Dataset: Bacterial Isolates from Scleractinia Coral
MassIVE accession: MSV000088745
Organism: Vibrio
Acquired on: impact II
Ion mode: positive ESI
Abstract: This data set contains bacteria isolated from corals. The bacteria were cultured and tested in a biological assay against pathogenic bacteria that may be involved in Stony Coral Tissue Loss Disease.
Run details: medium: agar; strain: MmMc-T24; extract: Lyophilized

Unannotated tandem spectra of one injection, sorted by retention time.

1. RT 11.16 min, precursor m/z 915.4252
915.4234[999] 412.1044[251] 638.2974[133] 503.1318[111] 440.1003[102] 485.1223[93] 913.4270[65] 112.0759[21] 199.0168[18]

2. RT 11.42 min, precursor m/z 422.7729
285.2427[999] 408.2506[175] 254.2482[105] 112.0757[93] 131.0813[42] 86.0599[41] 70.0651[39] 216.0636[37]

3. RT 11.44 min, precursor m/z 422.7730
285.2424[999] 254.2480[116] 112.0756[74] 86.0601[40] 131.0814[36] 70.0650[32] 155.0105[28] 98.9845[26]

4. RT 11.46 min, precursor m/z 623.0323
623.0306[999] 540.0060[675] 393.9700[315] 455.9889[282] 331.9547[209] 289.9439[193] 351.9606[164] 269.9375[126] 155.0098[121]

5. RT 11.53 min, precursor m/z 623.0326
623.0317[999] 540.0060[769] 393.9713[461] 455.9867[290] 413.9779[285] 331.9539[234] 351.9601[207] 289.9434[201] 155.0096[137] 353.9553[111] 269.9355[104] 311.9460[103] 373.9649[89]

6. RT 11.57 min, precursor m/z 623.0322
623.0317[999] 540.0062[771] 393.9708[429] 413.9760[290] 331.9534[276] 455.9864[266] 155.0103[206] 289.9436[190] 269.9359[119] 245.9355[77]

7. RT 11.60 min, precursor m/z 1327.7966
450.2194[999] 1327.7975[830] 427.3163[448] 876.5287[287] 278.1347[274] 311.2580[211] 599.4008[167] 385.3063[118] 367.2952[105] 686.4342[99] 432.2085[68] 469.3282[46] 191.1023[30]

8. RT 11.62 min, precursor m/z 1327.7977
450.2190[999] 1327.7964[774] 427.3166[475] 278.1345[283] 876.5273[268] 311.2578[224] 599.4023[196] 385.3058[127] 367.2956[106] 686.4330[100] 432.2093[66] 469.3287[41] 191.1032[27] 145.0969[22] 128.0709[22]

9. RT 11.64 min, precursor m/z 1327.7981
450.2195[999] 1327.7958[758] 427.3170[459] 278.1349[257] 876.5274[249] 311.2580[205] 599.4021[161] 385.3064[111] 367.2959[95] 686.4338[91] 260.1242[81] 432.2095[70] 469.3276[40] 452.2742[33] 191.1015[30] 128.0699[24]

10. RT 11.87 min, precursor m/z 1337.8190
1337.8188[999] 434.2246[797] 450.2200[524] 886.5491[404] 437.3383[345] 453.3331[294] 609.4240[216] 262.1391[153] 452.2786[140] 278.1343[131] 696.4540[93] 411.3214[90] 244.1297[76] 112.0761[67] 311.2589[66] 416.2148[52] 868.5392[43] 175.1075[29]

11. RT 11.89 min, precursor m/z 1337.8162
1337.8206[999] 434.2251[803] 450.2200[502] 886.5493[383] 437.3378[352] 453.3332[291] 262.1396[230] 609.4231[204] 452.2780[127] 278.1353[120] 411.3213[94] 696.4537[82] 311.2586[62] 244.1295[55] 112.0756[54]

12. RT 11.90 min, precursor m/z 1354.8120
450.2199[999] 453.3331[384] 452.2780[343] 902.5459[304] 278.1353[230] 625.4168[176] 311.2580[133] 712.4503[110] 393.3113[94] 411.3226[86] 434.2670[64] 128.0708[27]

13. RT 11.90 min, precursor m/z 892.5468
452.2768[999] 311.2583[800] 440.2775[762] 299.2584[756] 216.0639[70] 889.5547[56] 422.2653[49] 155.0099[42]

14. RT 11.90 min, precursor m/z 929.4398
929.4404[999] 452.2773[228] 412.1045[219] 311.2576[171] 503.1317[113] 927.4393[78] 112.0764[33]

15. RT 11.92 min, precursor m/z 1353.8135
450.2193[999] 1353.8123[856] 453.3322[400] 902.5419[335] 278.1348[264] 625.4171[174] 452.2768[112] 712.4470[100] 411.3210[98] 393.3103[93] 432.2087[81] 311.2571[63] 434.2663[31] 128.0702[22]

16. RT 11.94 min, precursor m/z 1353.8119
450.2194[999] 1353.8141[800] 453.3318[424] 902.5437[319] 278.1344[282] 625.4164[168] 411.3216[109] 712.4476[102] 452.2765[91] 393.3105[87] 432.2083[64] 311.2582[61] 884.5323[38] 495.3434[28] 191.1025[23] 434.2684[22]

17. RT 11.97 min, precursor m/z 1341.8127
450.2199[999] 1341.8141[859] 453.3327[382] 902.5449[322] 278.1348[285] 625.4183[157] 393.3123[87] 712.4482[86] 432.2075[58] 299.2574[39] 131.0821[26]

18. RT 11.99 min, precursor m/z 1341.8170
450.2198[999] 1341.8162[849] 453.3327[398] 902.5439[290] 278.1355[279] 625.4177[151] 411.3207[81] 712.4463[79] 440.2765[72] 890.5460[37] 131.0817[33]

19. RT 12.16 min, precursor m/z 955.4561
955.4534[999] 412.1030[283] 503.1312[159] 485.1200[125] 678.3278[120] 440.0986[118] 953.4570[61] 398.0879[47] 765.3627[36] 650.3310[32] 199.0161[19] 335.0795[18] 226.0316[18] 112.0753[17] 384.1099[13]

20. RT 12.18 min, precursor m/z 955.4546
955.4540[999] 412.1035[369] 503.1308[215] 440.0995[178] 485.1205[174] 678.3290[146] 398.0881[67] 953.4582[65] 765.3597[40] 650.3331[37] 112.0756[26] 499.1356[26] 370.0945[25] 183.0217[22] 457.1262[22] 426.0833[22] 226.0362[21] 335.0804[20]

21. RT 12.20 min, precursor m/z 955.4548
955.4544[999] 412.1033[283] 503.1305[162] 485.1214[129] 678.3277[124] 440.0993[122] 953.4590[59] 398.0877[56] 650.3307[34] 765.3597[33] 370.0928[22] 112.0757[17] 199.0166[16] 242.0340[13] 225.0320[13] 294.0532[13] 457.1250[13] 269.0445[12]

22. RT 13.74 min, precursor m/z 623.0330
623.0310[999] 540.0060[668] 393.9702[351] 455.9860[292] 331.9544[181] 289.9434[151] 125.9910[110]

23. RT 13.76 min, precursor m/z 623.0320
623.0311[999] 540.0052[752] 393.9702[422] 455.9880[265] 331.9535[238] 415.9727[217] 289.9443[145] 271.0573[142] 291.9406[99] 125.9912[76]

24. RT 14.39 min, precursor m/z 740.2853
740.2867[999] 132.9770[102] 227.1823[102] 115.0866[53]

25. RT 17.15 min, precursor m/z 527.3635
186.1277[999] 130.0652[834] 184.1121[114] 527.3636[70] 525.3473[68]

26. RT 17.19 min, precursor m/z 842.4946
311.2582[999] 842.4925[423] 155.0106[118] 237.2216[59] 434.2660[54] 135.1169[30] 95.0857[29] 121.1014[24] 532.2438[24] 142.0267[23]

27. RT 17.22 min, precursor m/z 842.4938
311.2581[999] 842.4922[432] 155.0104[113] 237.2213[66] 434.2662[61] 135.1166[30] 683.4635[27] 121.1011[26] 142.0264[22] 97.1014[20]

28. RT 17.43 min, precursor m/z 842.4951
311.2584[999] 842.4930[474] 155.0106[151] 237.2214[64] 434.2662[59] 142.0260[32] 121.1017[26] 95.0859[21]

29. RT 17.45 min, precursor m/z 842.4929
311.2582[999] 842.4923[496] 155.0107[152] 237.2212[62] 683.4634[44] 121.1011[32] 95.0854[27]

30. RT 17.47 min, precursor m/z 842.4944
311.2587[999] 842.4934[483] 155.0110[156] 237.2218[74] 434.2660[53] 121.1025[24] 135.1168[22]

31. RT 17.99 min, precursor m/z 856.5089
311.2585[999] 856.5098[676] 325.2741[645] 155.0106[182] 95.0867[43]

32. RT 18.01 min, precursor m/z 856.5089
311.2578[999] 856.5079[658] 325.2737[644] 155.0106[178] 121.1011[45] 81.0700[41]

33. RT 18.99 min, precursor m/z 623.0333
223.0521[999] 623.0311[615] 540.0070[469] 279.1151[465] 565.2472[292] 393.9714[266] 477.9897[266] 241.0638[206] 455.9884[202] 331.9537[192] 413.9769[169] 351.9607[155] 289.9420[146] 215.1436[140] 297.1277[108] 147.1175[96]

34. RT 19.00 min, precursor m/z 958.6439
621.3101[999] 509.1852[359] 279.1148[219] 335.1771[175] 271.2054[163] 223.0517[112] 565.2482[100] 453.1220[98] 215.1428[76] 958.6437[65] 433.1545[33] 159.0802[22]

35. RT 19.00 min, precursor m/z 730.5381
115.0867[999] 730.5389[552] 70.0650[135] 223.0739[72] 95.0859[40]

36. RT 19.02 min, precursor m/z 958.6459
621.3091[999] 509.1852[366] 279.1146[225] 335.1771[190] 271.2053[157] 223.0521[110] 453.1230[98] 565.2471[95] 215.1431[80] 958.6434[65] 159.0817[22]

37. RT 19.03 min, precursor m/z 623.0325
223.0520[999] 279.1146[783] 623.0316[623] 509.1853[540] 453.1227[377] 271.2056[376] 540.0057[334] 565.2465[287] 215.1431[259] 481.4251[203] 335.1766[193] 397.0612[97] 193.0412[72] 159.0801[60] 243.1738[50]

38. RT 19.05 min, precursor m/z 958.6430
621.3093[999] 509.1860[349] 279.1148[188] 335.1770[171] 271.2059[166] 223.0520[97] 565.2494[84] 453.1224[80] 958.6451[55] 159.0810[21]

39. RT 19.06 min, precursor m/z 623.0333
223.0519[999] 623.0313[843] 279.1149[467] 540.0067[459] 481.4260[414] 565.2484[328] 393.9713[269] 271.2062[220] 331.9539[213] 455.9876[191] 413.9774[161] 241.0627[159] 335.1771[153] 351.9615[115] 289.9423[107] 297.1248[107] 159.0800[96] 125.9910[69]

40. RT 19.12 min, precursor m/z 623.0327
623.0319[999] 540.0067[689] 477.9897[391] 393.9711[389] 475.9935[268] 455.9875[249] 331.9548[245] 558.0171[234] 413.9771[225] 415.9717[173] 351.9594[170] 481.4258[157] 289.9433[147] 269.9373[133] 223.0532[104] 125.9915[97] 353.9553[95] 290.9279[84]

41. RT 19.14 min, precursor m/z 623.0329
623.0319[999] 540.0066[858] 393.9706[499] 477.9891[445] 475.9935[342] 455.9874[307] 558.0172[287] 331.9542[283] 413.9781[260] 415.9719[222] 289.9439[177] 481.4246[176] 351.9599[171] 269.9373[121] 125.9915[111] 290.9273[108] 353.9547[102] 223.0517[101]

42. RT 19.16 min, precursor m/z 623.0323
623.0314[999] 540.0063[771] 477.9898[391] 393.9719[355] 455.9875[286] 475.9933[273] 558.0175[269] 331.9543[257] 413.9767[249] 415.9730[185] 351.9607[184] 289.9432[169] 481.4261[145] 269.9370[125] 291.9387[102] 125.9917[99] 373.9651[85] 333.9485[82]

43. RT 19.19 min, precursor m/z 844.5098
844.5103[999] 155.0112[642] 313.2742[628] 311.2587[617] 95.0864[55]

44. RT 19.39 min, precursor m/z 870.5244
870.5240[999] 311.2581[718] 155.0103[612] 339.2891[556] 237.2206[112] 83.0848[44]

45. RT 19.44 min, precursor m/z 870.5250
870.5239[999] 311.2581[755] 339.2898[600] 155.0101[558] 237.2217[101] 95.0861[50]

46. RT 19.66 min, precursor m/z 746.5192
115.0866[999] 746.5154[276] 744.5548[234] 70.0653[138] 223.0744[54]

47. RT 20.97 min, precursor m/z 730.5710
115.0864[999] 730.5712[454] 351.3009[148] 70.0645[122] 237.2199[44]

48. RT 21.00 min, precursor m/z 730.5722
115.0865[999] 730.5703[405] 70.0652[141] 141.0663[49]

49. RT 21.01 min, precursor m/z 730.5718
115.0867[999] 730.5716[427] 70.0650[134] 351.2995[117] 141.0664[38]

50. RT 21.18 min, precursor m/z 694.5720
115.0866[999] 694.5719[557] 197.0808[189] 70.0653[96] 95.0860[50]

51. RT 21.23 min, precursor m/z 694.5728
115.0864[999] 694.5725[565] 70.0652[166] 197.0800[121] 86.0598[37]

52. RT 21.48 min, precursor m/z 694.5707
115.0864[999] 694.5732[607] 70.0647[125] 104.0706[46] 223.2050[32]

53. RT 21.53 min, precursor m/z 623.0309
623.0325[999] 540.0080[704] 115.0866[392] 393.9712[361] 455.9884[315] 331.9529[223] 351.9622[155] 289.9445[152] 125.9911[126] 353.9542[93] 269.9383[91]

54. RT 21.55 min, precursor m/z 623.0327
623.0312[999] 540.0065[897] 393.9717[618] 115.0866[534] 455.9886[436] 331.9552[360] 558.0159[301] 289.9435[260] 125.9913[226] 353.9537[134]

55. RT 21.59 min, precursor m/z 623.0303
623.0328[999] 540.0049[709] 115.0863[433] 393.9713[386] 331.9537[294] 413.9769[254] 558.0164[246] 351.9612[233] 289.9431[181] 291.9382[163] 125.9908[103]

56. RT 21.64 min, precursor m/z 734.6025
115.0867[999] 734.6041[576] 70.0649[122] 104.0707[55] 349.2868[48]

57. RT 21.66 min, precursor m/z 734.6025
115.0866[999] 734.6036[599] 70.0655[115] 349.2856[64] 104.0708[53]

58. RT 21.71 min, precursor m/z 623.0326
115.0865[999] 540.0060[450] 323.2696[138] 393.9713[95]

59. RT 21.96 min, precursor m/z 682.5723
115.0864[999] 682.5710[627] 70.0651[116] 323.2709[73] 104.0701[41]

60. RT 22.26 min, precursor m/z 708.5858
115.0865[999] 708.5876[620] 70.0650[117] 201.1234[43]

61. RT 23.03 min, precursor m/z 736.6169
115.0866[999] 736.6195[632] 70.0648[114] 95.0851[59] 141.0652[42]

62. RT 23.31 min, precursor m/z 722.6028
115.0868[999] 722.6025[579] 70.0649[139] 197.0806[61] 121.1020[43]

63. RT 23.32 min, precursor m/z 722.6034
115.0864[999] 722.6020[596] 70.0652[127] 197.0805[113] 104.0710[46]

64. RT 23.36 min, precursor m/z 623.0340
115.0866[999] 540.0046[876] 393.9715[522] 455.9890[399] 331.9549[315] 289.9442[238]

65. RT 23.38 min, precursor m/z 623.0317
115.0863[999] 540.0050[881] 393.9701[581] 331.9529[288]

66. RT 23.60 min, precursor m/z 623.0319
115.0863[999] 540.0077[815] 393.9691[340] 415.9702[308] 331.9546[227]

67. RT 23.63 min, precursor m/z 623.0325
115.0865[999] 540.0064[866] 393.9710[451] 269.9382[201]

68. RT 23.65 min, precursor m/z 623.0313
115.0864[999] 540.0060[960] 393.9699[430] 331.9539[222]

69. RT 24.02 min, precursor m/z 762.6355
115.0865[999] 762.6337[624] 377.3164[151] 70.0649[97] 141.0656[52]
